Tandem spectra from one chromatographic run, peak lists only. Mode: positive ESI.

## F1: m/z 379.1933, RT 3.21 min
144.079 : 394
199.133 : 1791
200.136 : 404
201.138 : 407
221.107 : 381
318.227 : 667
379.194 : 10000

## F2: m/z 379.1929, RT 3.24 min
199.132 : 2571
200.133 : 856
309.178 : 344
318.226 : 1132
319.226 : 338
379.193 : 10000

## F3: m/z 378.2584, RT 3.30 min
109.101 : 319
199.132 : 10000
200.135 : 985
318.227 : 3105
319.229 : 683

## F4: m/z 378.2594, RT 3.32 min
109.102 : 363
199.132 : 10000
200.135 : 1139
318.226 : 3167
319.229 : 526

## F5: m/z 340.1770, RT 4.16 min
337.667 : 3601
340.182 : 10000

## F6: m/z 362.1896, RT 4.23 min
133.088 : 1635
227.058 : 2776
245.067 : 2380
359.686 : 1815
360.181 : 1719
362.188 : 10000

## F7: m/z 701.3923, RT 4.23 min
701.392 : 10000

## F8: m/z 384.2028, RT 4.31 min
120.082 : 1252
233.070 : 975
277.091 : 1097
381.697 : 1333
384.201 : 10000

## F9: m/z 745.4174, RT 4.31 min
745.418 : 10000

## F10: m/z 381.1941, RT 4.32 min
145.017 : 2324
207.050 : 2085
218.098 : 3044
240.106 : 2749
251.081 : 2786
262.132 : 2988
277.092 : 2563
359.187 : 2269
381.191 : 10000

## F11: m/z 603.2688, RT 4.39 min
209.048 : 312
227.059 : 3538
228.061 : 470
245.069 : 5537
246.071 : 520
263.080 : 3811
264.085 : 375
415.164 : 10000
416.166 : 2201
417.171 : 378
433.177 : 398

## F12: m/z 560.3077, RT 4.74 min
177.113 : 651
557.800 : 555
560.306 : 10000

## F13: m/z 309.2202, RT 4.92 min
107.086 : 493
124.088 : 644
127.075 : 527
145.110 : 1007
154.064 : 501
155.106 : 692
156.074 : 497
175.151 : 990
183.136 : 649
190.126 : 10000
191.131 : 475
211.133 : 657
225.143 : 649
249.186 : 510

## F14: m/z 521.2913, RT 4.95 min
133.085 : 371
171.064 : 377
419.226 : 583
521.291 : 10000

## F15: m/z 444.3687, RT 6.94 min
95.087 : 708
99.045 : 1459
109.103 : 408
123.117 : 380
133.101 : 759
135.117 : 471
147.116 : 554
161.133 : 456
163.149 : 314
245.225 : 1383
246.226 : 378
263.235 : 1334
264.240 : 394
307.263 : 10000
308.265 : 1937
309.267 : 436
325.271 : 1783
326.277 : 437
444.367 : 5049

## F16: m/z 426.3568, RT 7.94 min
95.087 : 398
109.102 : 363
307.263 : 10000
308.265 : 2213
426.357 : 1921

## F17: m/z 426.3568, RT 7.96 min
95.086 : 716
107.085 : 518
109.101 : 593
135.117 : 346
307.262 : 10000
308.265 : 2666
426.357 : 2206

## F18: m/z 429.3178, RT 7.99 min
95.088 : 259
96.092 : 230
307.261 : 1382
308.265 : 1443
309.271 : 290
426.359 : 428
427.362 : 388
429.317 : 10000

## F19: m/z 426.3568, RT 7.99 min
95.088 : 679
107.085 : 360
109.100 : 659
307.262 : 10000
308.263 : 2737
309.266 : 381
322.307 : 569
426.353 : 1654

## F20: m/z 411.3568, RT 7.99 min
124.076 : 2971
125.059 : 2983
126.062 : 601
142.084 : 662
152.070 : 3611
153.055 : 10000
154.056 : 828
169.096 : 1440
170.080 : 9404
171.081 : 1307
187.107 : 1169
282.204 : 1774
283.203 : 422
299.229 : 856

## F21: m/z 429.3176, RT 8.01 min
287.163 : 229
307.262 : 2228
308.264 : 1689
309.265 : 728
323.312 : 386
429.317 : 10000

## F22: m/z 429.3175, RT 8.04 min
95.087 : 316
163.147 : 291
307.262 : 2791
308.265 : 2112
323.308 : 311
426.352 : 508
427.311 : 392
427.362 : 291
429.316 : 10000

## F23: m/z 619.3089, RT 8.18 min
499.362 : 1068
539.347 : 323
619.308 : 10000

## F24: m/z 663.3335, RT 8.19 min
543.388 : 693
544.388 : 213
563.409 : 204
661.443 : 289
663.335 : 10000

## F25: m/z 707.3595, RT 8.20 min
587.403 : 517
707.361 : 10000

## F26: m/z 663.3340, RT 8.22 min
543.388 : 481
663.336 : 10000

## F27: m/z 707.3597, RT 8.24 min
587.410 : 547
605.420 : 232
606.433 : 305
707.361 : 10000

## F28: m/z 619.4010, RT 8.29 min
419.217 : 172
619.401 : 10000

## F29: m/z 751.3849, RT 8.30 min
133.086 : 497
177.111 : 851
649.444 : 575
651.466 : 824
751.387 : 10000

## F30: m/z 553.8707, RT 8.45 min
133.087 : 1072
144.076 : 1064
166.088 : 1056
177.113 : 1187
333.184 : 1367
399.271 : 1097
551.354 : 10000
552.357 : 4763

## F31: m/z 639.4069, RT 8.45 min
639.406 : 10000

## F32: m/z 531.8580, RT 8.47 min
133.087 : 8659
144.076 : 10000
166.090 : 8521
177.111 : 7853
188.101 : 8834
333.185 : 5758
334.196 : 5313
375.199 : 5536
377.212 : 6962
421.242 : 5000

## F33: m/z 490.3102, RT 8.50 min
133.087 : 634
144.076 : 793
166.091 : 396
177.114 : 410
289.161 : 298
333.190 : 1144
334.192 : 230
377.211 : 488
378.211 : 216
429.280 : 210
435.220 : 220
463.248 : 252
487.302 : 398
487.362 : 730
487.798 : 588
488.364 : 364
490.310 : 10000

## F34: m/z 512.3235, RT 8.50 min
133.085 : 696
144.073 : 816
177.113 : 919
289.164 : 544
509.329 : 700
510.335 : 829
512.323 : 10000

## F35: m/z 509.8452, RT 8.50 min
133.085 : 518
142.062 : 349
144.076 : 404
171.060 : 356
177.110 : 546
333.181 : 540
421.223 : 518
422.222 : 345
507.329 : 10000
508.331 : 4263

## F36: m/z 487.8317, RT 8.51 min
102.069 : 4271
133.086 : 9915
134.089 : 3934
144.074 : 3483
166.089 : 8034
177.112 : 9044
188.101 : 3793
233.069 : 3456
289.160 : 5929
333.189 : 7363
334.190 : 3568
377.213 : 10000
419.232 : 3483
440.228 : 3034
482.261 : 3344

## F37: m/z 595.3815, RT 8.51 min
595.379 : 10000

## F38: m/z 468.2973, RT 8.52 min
133.086 : 1026
144.074 : 279
166.090 : 298
177.111 : 473
178.113 : 298
221.138 : 370
277.094 : 378
289.159 : 370
333.187 : 526
334.196 : 300
385.253 : 452
465.295 : 332
468.299 : 10000

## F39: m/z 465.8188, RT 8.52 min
133.084 : 1180
144.076 : 1049
156.075 : 368
166.090 : 395
177.110 : 1143
199.095 : 411
221.135 : 570
289.161 : 661
331.171 : 455
333.188 : 1015
337.161 : 594
375.198 : 465
377.204 : 921
378.193 : 486
419.233 : 398
463.301 : 10000
464.303 : 5347

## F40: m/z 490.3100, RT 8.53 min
177.111 : 955
487.294 : 586
487.355 : 844
488.359 : 723
490.308 : 10000

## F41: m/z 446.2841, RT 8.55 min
133.086 : 775
144.074 : 405
177.113 : 721
283.260 : 398
289.161 : 373
333.187 : 495
377.209 : 646
421.252 : 384
443.336 : 499
443.783 : 402
444.330 : 592
446.284 : 10000

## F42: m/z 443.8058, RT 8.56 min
133.085 : 7849
144.078 : 6544
166.091 : 5799
177.111 : 8071
283.263 : 8996
289.172 : 5355
333.186 : 10000
377.210 : 4165

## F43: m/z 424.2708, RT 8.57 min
133.085 : 1237
177.109 : 1054
309.278 : 10000
310.278 : 1029
324.327 : 2830
333.182 : 1004
377.213 : 872
385.173 : 2100
424.269 : 8945

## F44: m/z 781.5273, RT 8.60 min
177.106 : 208
781.527 : 10000

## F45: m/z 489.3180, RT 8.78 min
192.065 : 436
309.275 : 1020
310.279 : 429
487.357 : 10000
489.318 : 3940

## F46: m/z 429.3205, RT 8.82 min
311.295 : 10000
312.297 : 1838
429.319 : 5718

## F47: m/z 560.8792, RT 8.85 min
133.086 : 10000
144.076 : 7100
166.086 : 3201
177.113 : 5527
188.101 : 2465
210.111 : 2366
221.137 : 3657
243.117 : 2267
265.162 : 2981
289.159 : 4055
311.286 : 2147
333.188 : 6343
377.210 : 2107
378.222 : 2107
413.288 : 2087
419.219 : 2744

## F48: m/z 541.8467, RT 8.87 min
133.086 : 1342
134.089 : 253
144.076 : 883
166.087 : 257
177.111 : 474
199.092 : 262
221.137 : 239
289.157 : 322
333.189 : 620
377.216 : 423
457.293 : 253
541.846 : 10000

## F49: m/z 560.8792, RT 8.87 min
133.085 : 8237
144.075 : 4917
177.112 : 10000
289.160 : 4836
333.187 : 6846
377.214 : 4795

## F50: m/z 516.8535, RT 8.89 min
133.085 : 9126
144.076 : 10000
166.091 : 4131
177.112 : 7480
178.114 : 1925
199.095 : 1669
221.135 : 2263
289.162 : 3572
315.285 : 1727
331.173 : 1879
333.189 : 6128
375.203 : 2334
377.213 : 6465
385.267 : 1622
413.285 : 1622
419.225 : 2124
421.232 : 1984
481.259 : 1786

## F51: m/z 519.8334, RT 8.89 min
133.085 : 397
144.077 : 612
162.988 : 345
166.090 : 206
177.113 : 539
188.104 : 233
221.136 : 220
233.069 : 206
261.126 : 319
265.164 : 204
289.158 : 530
333.189 : 841
359.206 : 287
375.194 : 347
377.210 : 546
481.249 : 183
516.825 : 432
517.370 : 3356
519.833 : 10000

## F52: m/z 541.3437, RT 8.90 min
133.085 : 731
143.036 : 486
177.109 : 444
283.266 : 803
333.188 : 959
334.183 : 490
539.339 : 452
541.343 : 10000

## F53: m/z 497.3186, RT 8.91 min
133.086 : 750
144.075 : 555
166.086 : 274
177.111 : 384
188.102 : 163
221.139 : 202
289.163 : 210
333.184 : 425
376.200 : 114
377.215 : 392
385.250 : 124
399.279 : 127
419.221 : 136
437.226 : 127
463.241 : 114
479.244 : 129
481.260 : 207
494.305 : 253
494.807 : 255
497.318 : 10000

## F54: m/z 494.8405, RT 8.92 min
131.070 : 2190
133.086 : 10000
134.090 : 1537
144.077 : 4709
166.090 : 3940
177.112 : 8213
178.115 : 2751
188.102 : 2163
221.137 : 2832
289.162 : 2512
331.175 : 1313
333.187 : 5898
375.192 : 2529
377.212 : 4834
385.251 : 1359
413.284 : 1743
419.227 : 2207
421.239 : 1493
435.227 : 1698
463.250 : 1617
472.296 : 1313
481.259 : 3352

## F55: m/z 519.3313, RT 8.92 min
133.085 : 820
144.078 : 591
162.989 : 363
166.089 : 458
177.111 : 404
233.068 : 303
289.161 : 306
333.186 : 347
377.216 : 607
516.825 : 383
517.369 : 4197
519.330 : 10000

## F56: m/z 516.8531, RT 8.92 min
133.087 : 6084
144.079 : 2749
177.110 : 10000
188.103 : 4551
289.162 : 3213
311.292 : 4014
377.211 : 6616
481.258 : 2822

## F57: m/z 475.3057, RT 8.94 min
102.067 : 114
133.086 : 584
144.076 : 527
177.111 : 558
221.138 : 240
289.162 : 323
311.292 : 149
331.170 : 192
333.189 : 317
334.185 : 152
375.198 : 227
377.211 : 355
378.218 : 133
419.213 : 310
435.219 : 138
437.237 : 114
463.251 : 143
472.299 : 302
472.798 : 291
473.342 : 1832
473.794 : 121
475.304 : 10000

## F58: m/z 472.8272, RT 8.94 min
102.070 : 2251
131.069 : 1658
133.086 : 4930
144.077 : 3854
166.091 : 6040
177.111 : 10000
188.101 : 1594
221.140 : 2142
233.067 : 1647
277.101 : 1679
289.159 : 3175
290.164 : 1540
333.187 : 5114
375.195 : 3317
377.212 : 5124
419.228 : 2207
421.241 : 1292
437.238 : 2293
463.244 : 1971

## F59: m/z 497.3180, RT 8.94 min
133.085 : 510
144.076 : 460
166.089 : 583
177.111 : 411
289.157 : 475
333.188 : 554
375.197 : 320
377.214 : 414
494.809 : 853
497.318 : 10000

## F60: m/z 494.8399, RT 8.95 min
102.064 : 5317
133.084 : 6438
144.079 : 4400
166.089 : 4360
177.111 : 10000
188.101 : 7158
333.187 : 5278
391.197 : 5000
419.204 : 4918
427.205 : 6319

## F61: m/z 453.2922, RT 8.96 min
133.087 : 401
144.078 : 204
162.029 : 253
166.086 : 227
177.112 : 255
217.103 : 158
221.138 : 213
289.163 : 306
333.189 : 693
334.190 : 255
377.214 : 226
413.287 : 226
437.233 : 183
443.293 : 163
450.280 : 226
450.784 : 558
451.281 : 272
451.791 : 148
453.292 : 10000

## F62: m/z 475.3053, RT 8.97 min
133.086 : 1166
144.078 : 760
177.114 : 482
199.090 : 342
289.162 : 436
333.184 : 677
334.190 : 491
377.214 : 385
419.221 : 406
421.237 : 427
437.229 : 339
472.300 : 537
472.798 : 543
473.343 : 3826
475.305 : 10000

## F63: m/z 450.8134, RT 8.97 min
133.086 : 9895
144.075 : 5169
166.086 : 3112
177.111 : 7756
188.104 : 3001
196.082 : 3390
217.107 : 3473
221.140 : 3140
233.068 : 7003
259.083 : 3334
289.159 : 10000
303.147 : 2946
318.203 : 3445
333.185 : 8893
334.196 : 3502
375.198 : 5584
399.268 : 4586
415.264 : 3530
419.222 : 4029
428.772 : 3251
437.226 : 4725
443.290 : 2890

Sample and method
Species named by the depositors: Homo sapiens
MS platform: maXis
Health: no asthma
Material: child mattress dust
Dataset: Mattress Dust
